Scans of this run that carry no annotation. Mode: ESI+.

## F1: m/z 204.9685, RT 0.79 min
105.0341 100%
142.0849 52%
161.0765 28%
164.0608 25%
172.9727 23%
85.1012 21%
169.0723 18%
194.0358 17%

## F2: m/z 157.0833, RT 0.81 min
157.0858 100%
105.0287 12%
147.9835 12%
106.9921 9%
140.1090 2%

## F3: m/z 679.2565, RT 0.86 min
365.1352 100%
337.1028 70%
366.1407 30%
338.1115 11%
366.0490 4%
338.0704 2%
367.1399 2%
339.0957 2%

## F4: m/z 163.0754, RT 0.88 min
163.0746 100%
105.0333 46%

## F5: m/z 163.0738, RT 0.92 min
105.0332 100%

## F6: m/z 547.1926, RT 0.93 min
337.1028 100%
338.1103 23%
337.0560 16%
233.0769 14%
337.0153 5%
234.0899 5%
407.0192 5%
338.0621 4%
261.1129 3%
499.1755 3%
543.9497 3%
339.0491 3%
364.9537 3%
373.9998 3%
394.3515 2%
230.0337 2%
331.0790 2%
234.0592 2%
247.0070 2%
299.9086 2%
231.0295 2%
544.1806 2%
207.0234 2%
257.8214 2%
115.9468 2%
337.2112 2%

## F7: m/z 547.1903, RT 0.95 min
337.1054 100%
338.1049 20%
233.0764 14%
338.0677 4%
365.1412 4%
234.0702 4%
207.0514 2%
157.0821 2%
233.0039 2%

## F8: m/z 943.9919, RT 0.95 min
943.9910 100%
774.6301 9%
876.9548 9%
250.9107 9%
654.9351 9%
450.0603 8%
401.0230 8%
497.1429 8%
532.9376 8%
565.9542 7%
731.6975 7%
632.8311 6%
338.0964 6%
446.8447 6%
540.1364 6%
566.9479 5%
905.1786 4%
623.2077 4%
825.8010 3%
823.4424 3%
917.7090 3%
817.1057 2%

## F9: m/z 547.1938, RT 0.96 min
337.1043 100%
338.1078 16%
233.0791 14%
337.0083 3%
339.1025 3%
234.0854 3%

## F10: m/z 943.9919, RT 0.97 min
943.9902 100%
678.9731 13%
590.1883 8%
270.0073 7%
789.9324 6%
799.0909 6%
903.0771 6%
413.9446 6%
233.0511 5%
940.9807 5%
701.7797 5%
664.3537 5%
629.2509 5%
449.0802 5%
540.1508 5%
742.8916 5%
664.0687 4%
787.8078 4%
357.2268 4%
822.7652 3%
789.9806 3%
938.9727 2%
941.1551 2%
542.9286 1%

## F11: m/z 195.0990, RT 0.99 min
195.0993 100%
105.0354 15%
105.0229 12%
99.0378 4%

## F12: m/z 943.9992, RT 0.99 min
943.9995 100%
510.4452 10%
453.0356 10%
492.0412 9%
457.9736 8%
544.9710 8%
560.9563 8%
242.9661 7%
901.9881 7%
415.0345 7%
354.8340 7%
227.1570 5%
303.1758 5%
513.8810 5%
663.3352 5%
511.8713 5%
700.9872 5%
678.9752 4%
223.1060 4%
498.9725 4%
704.7563 4%
536.8915 2%

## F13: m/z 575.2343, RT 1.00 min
365.1402 100%
337.1119 72%
261.1172 36%
338.1051 24%
261.0911 16%
233.0680 15%
366.1424 14%
339.0927 11%
348.1150 9%
338.0542 9%
337.0128 9%
243.0857 8%
261.0364 8%
289.1709 8%
233.9892 8%
262.0939 7%
372.2011 7%
184.9682 7%
312.3215 7%
366.1125 7%
327.1661 7%
233.1471 6%
314.1849 6%
293.1778 6%
497.1519 6%
329.1893 5%
317.0180 5%
547.2602 5%
379.1100 5%
398.0716 5%
456.7911 5%
367.1509 5%
365.0031 4%
364.4213 3%
262.1221 2%
320.1132 2%

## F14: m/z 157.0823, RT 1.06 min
157.0840 100%
97.0675 18%
141.0958 14%
110.0960 11%
124.9881 10%
113.0986 9%
144.9625 8%
83.0870 8%
148.0464 6%
139.1144 6%

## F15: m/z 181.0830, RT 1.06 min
181.0847 100%
159.9701 28%
157.0170 27%
137.0890 17%
125.1009 11%
125.0506 10%
177.9660 10%
163.1129 9%

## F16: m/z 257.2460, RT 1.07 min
257.2458 100%
240.1116 25%
241.1180 22%
213.9630 19%
95.0838 17%
239.1406 17%
250.9465 17%
127.1096 13%
203.1824 13%
235.0188 13%
105.0325 12%
252.0476 12%
157.0769 8%
247.0909 6%
108.9594 4%

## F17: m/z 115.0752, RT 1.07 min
115.0746 100%
97.0748 29%

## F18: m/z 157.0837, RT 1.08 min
157.0826 100%
111.0783 14%

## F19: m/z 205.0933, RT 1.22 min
188.0688 100%
205.0971 23%
105.0312 15%
158.0848 14%
106.0324 14%
189.0761 14%
147.0660 9%
159.0766 9%
118.0703 9%
160.9674 9%
188.1162 8%
144.0798 7%
141.0906 6%
146.0553 4%
146.0316 3%

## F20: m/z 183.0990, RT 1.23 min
183.0959 100%
159.9645 45%
95.0470 39%
97.9673 25%
114.9584 25%
123.0822 22%
122.0134 22%
160.9687 21%
121.1040 21%
150.9785 17%
144.9594 14%
177.9615 6%

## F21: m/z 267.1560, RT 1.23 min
267.1523 100%
251.1514 19%
236.0497 16%
248.2258 14%
243.0420 13%
187.0220 12%
247.2528 12%
253.0748 11%
207.0635 7%

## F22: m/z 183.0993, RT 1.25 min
159.9668 100%
123.0509 41%
177.9828 41%
119.0734 35%
106.0355 31%
165.0931 30%
154.9898 27%
149.9753 22%
141.9584 17%
167.0892 14%
110.9671 12%
167.0621 10%
92.9585 10%

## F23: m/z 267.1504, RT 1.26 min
267.1535 100%
213.1236 23%
265.2581 23%
99.0872 21%
197.0380 19%
216.0542 14%
248.3144 13%
211.0150 11%
258.9303 10%
245.1956 6%

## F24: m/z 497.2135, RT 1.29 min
337.1012 100%
338.1085 31%
365.1219 15%
338.0776 10%
205.0437 6%
339.1236 6%
217.0812 5%
199.0740 4%
253.0473 4%
479.2579 4%
164.9856 4%
261.0857 4%
351.0815 4%
183.1031 3%
231.1717 3%
355.1845 3%
495.2902 3%
342.8202 3%
267.0348 3%
476.1084 3%
270.1298 2%

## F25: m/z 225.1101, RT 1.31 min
225.1110 100%
224.1686 23%
224.0860 21%
225.1886 18%

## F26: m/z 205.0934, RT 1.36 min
188.0721 100%
146.0628 44%
189.0595 25%
105.0354 24%
187.0867 24%
109.0729 18%

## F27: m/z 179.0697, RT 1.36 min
179.0695 100%
178.9769 27%

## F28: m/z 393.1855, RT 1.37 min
233.0795 100%
183.0966 16%
249.1205 15%
233.0351 14%
181.0569 11%
234.0306 11%
261.0643 11%
277.1076 11%
184.1061 10%
195.1221 10%
217.0752 10%
234.0920 10%
234.0628 9%
357.2260 8%
167.0306 8%
107.0212 7%
390.9525 6%
323.1619 6%
389.2297 6%
236.1051 4%
327.2231 4%
235.0517 3%

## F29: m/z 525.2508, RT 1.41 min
365.1333 100%
366.1231 32%
366.0429 11%
337.1141 10%
267.0511 7%
313.9669 7%
243.0723 7%
287.0768 6%
338.1082 6%
209.0836 6%
303.1237 6%
364.0664 6%
243.0964 6%
365.0685 6%
273.0849 5%
283.0299 5%
325.2080 5%
366.3070 5%
367.1452 5%
407.0244 5%
312.9295 5%
393.0933 4%
337.0608 4%
365.0310 4%
506.2119 4%
321.9393 4%
295.1621 4%
326.4017 4%
365.0075 4%
232.9767 4%
293.2230 4%
446.9893 4%
368.1513 3%
406.1634 3%
317.2072 2%
366.7144 2%

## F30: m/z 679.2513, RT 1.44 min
365.1345 100%
337.1055 59%
366.1399 28%
338.1091 9%
338.0883 8%
337.0587 5%
339.1200 3%
367.1170 2%

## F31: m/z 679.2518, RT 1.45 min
365.1357 100%
337.1039 49%
366.1382 23%
338.1100 7%
366.0944 3%
366.0681 3%
337.0158 2%
338.8263 2%

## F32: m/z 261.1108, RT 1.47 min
244.1581 100%
143.1094 85%
109.1008 83%
177.1524 73%
242.1331 67%

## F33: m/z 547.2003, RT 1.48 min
337.1046 100%
338.1089 15%
233.0749 12%
338.0737 7%
234.0709 3%
283.1526 3%
340.1163 3%
234.0343 3%
265.1169 3%
372.0623 3%
336.8999 2%
248.9207 2%
338.3216 2%
407.0486 2%
337.0245 2%
339.1129 2%

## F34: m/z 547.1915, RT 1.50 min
337.0992 100%
338.1055 23%
233.0779 20%
337.0297 6%
339.1122 6%
521.5026 3%
233.0457 3%
228.9130 3%
133.9691 3%
338.0183 3%
485.2001 3%
345.0657 2%
408.0582 2%
226.9067 2%
406.4771 2%
409.0580 2%

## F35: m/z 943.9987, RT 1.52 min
944.0018 100%
901.9775 12%
295.1485 5%
217.0474 5%
663.2686 5%
695.9307 5%
295.0098 5%
661.3182 5%
878.3140 5%
399.0048 4%
934.3694 4%
760.9585 4%
363.2982 3%
605.5471 2%
590.8341 2%

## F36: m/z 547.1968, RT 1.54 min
337.1038 100%
338.1019 24%
233.0762 13%
339.0912 5%
338.2131 3%
339.0594 3%
228.7445 2%
234.0970 2%

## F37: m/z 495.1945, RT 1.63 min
337.0990 100%
338.1104 25%
339.1134 11%
109.0602 7%
351.1534 7%
223.0469 6%
371.0714 6%
315.1231 6%
171.1329 6%
344.0734 5%
195.1254 5%
338.0120 5%
311.0599 5%
321.2415 4%
467.3044 4%
365.0904 4%
197.0939 3%
383.1226 3%
303.0562 3%
250.2872 2%

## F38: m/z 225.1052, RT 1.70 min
225.1073 100%
199.1265 16%
155.0649 13%
189.0514 13%
195.0085 6%
207.1007 6%
220.9618 5%

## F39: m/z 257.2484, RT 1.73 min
257.2448 100%
105.0360 33%
179.0031 27%
186.1931 26%
239.1607 25%
221.1095 23%
173.1525 19%
209.1058 19%
232.9846 16%
201.1959 11%
230.0074 10%

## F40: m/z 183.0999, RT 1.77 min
183.0988 100%
159.9695 29%
123.0847 23%
141.9550 15%
165.0940 14%
166.0483 14%
159.9461 13%
98.0687 12%
97.9962 10%
113.9679 9%
141.0556 9%
106.9380 9%
133.0334 9%
119.0846 9%
167.0441 9%
122.9989 8%
161.9891 8%
179.9638 7%
93.0620 7%
109.0645 6%
181.0446 6%
81.0628 4%
95.0485 4%

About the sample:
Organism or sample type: Homo sapiens
Acquired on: maXis
Preparation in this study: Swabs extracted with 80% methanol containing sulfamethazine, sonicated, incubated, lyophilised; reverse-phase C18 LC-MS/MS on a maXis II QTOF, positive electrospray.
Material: skin swab
Treatment: decomposition of donor body outdoors
Extract: 80% methanol
Method: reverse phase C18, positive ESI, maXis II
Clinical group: deceased
Dataset: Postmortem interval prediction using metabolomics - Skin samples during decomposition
